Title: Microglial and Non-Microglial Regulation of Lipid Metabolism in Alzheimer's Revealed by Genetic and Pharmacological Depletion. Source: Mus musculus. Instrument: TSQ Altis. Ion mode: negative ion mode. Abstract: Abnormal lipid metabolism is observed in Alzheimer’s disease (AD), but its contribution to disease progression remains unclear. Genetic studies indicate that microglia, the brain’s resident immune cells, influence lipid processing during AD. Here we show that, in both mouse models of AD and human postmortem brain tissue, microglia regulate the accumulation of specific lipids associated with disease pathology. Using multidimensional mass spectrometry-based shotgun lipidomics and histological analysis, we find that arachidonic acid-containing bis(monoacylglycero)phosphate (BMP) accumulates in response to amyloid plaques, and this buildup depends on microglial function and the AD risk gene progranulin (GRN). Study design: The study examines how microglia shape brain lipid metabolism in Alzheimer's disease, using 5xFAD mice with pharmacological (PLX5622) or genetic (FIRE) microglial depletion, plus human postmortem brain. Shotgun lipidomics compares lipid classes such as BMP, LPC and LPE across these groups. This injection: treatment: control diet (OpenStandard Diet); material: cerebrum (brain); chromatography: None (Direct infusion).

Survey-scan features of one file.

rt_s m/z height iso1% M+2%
37 737.7 1.4e4 - -
37 922.2 1.4e4 - -
37 890.7 1.3e4 64 -
37 600.5 1.1e4 - -
37 897.5 9.9e3 - -
37 719.4 9.2e3 - -
37 818.6 9.1e3 - -
37 669.3 8.7e3 - -
37 682.1 8.7e3 - -
37 610.4 8.3e3 - -
37 895.5 7.5e3 - -
37 608.8 7.2e3 - -
37 702.7 6.9e3 - -
37 962.6 6.7e3 - -
37 757.6 6.6e3 - -
37 732.5 6.5e3 - -
37 715.7 6.1e3 - -
37 802.6 5.9e3 - -
37 663.0 5.4e3 - -
37 954.6 5.1e3 - -
38 886.6 2.9e4 - -
38 745.6 1.6e4 - -
38 841.5 1.3e4 - -
38 824.7 1.2e4 - -
38 648.7 9.7e3 - -
38 693.5 9.5e3 - -
38 840.0 8.4e3 - -
38 879.9 8.0e3 - -
38 906.6 7.4e3 - -
38 946.7 7.3e3 - -
38 930.6 7.0e3 71 -
38 859.6 6.5e3 - -
38 960.0 6.1e3 - -
38 949.6 5.4e3 - -
38 718.3 5.3e3 - -
38 853.6 5.1e3 - -
38 618.2 4.4e3 - -
38 994.9 3.9e3 - -
38 972.5 3.3e3 - -
39 790.6 9.6e4 34 30
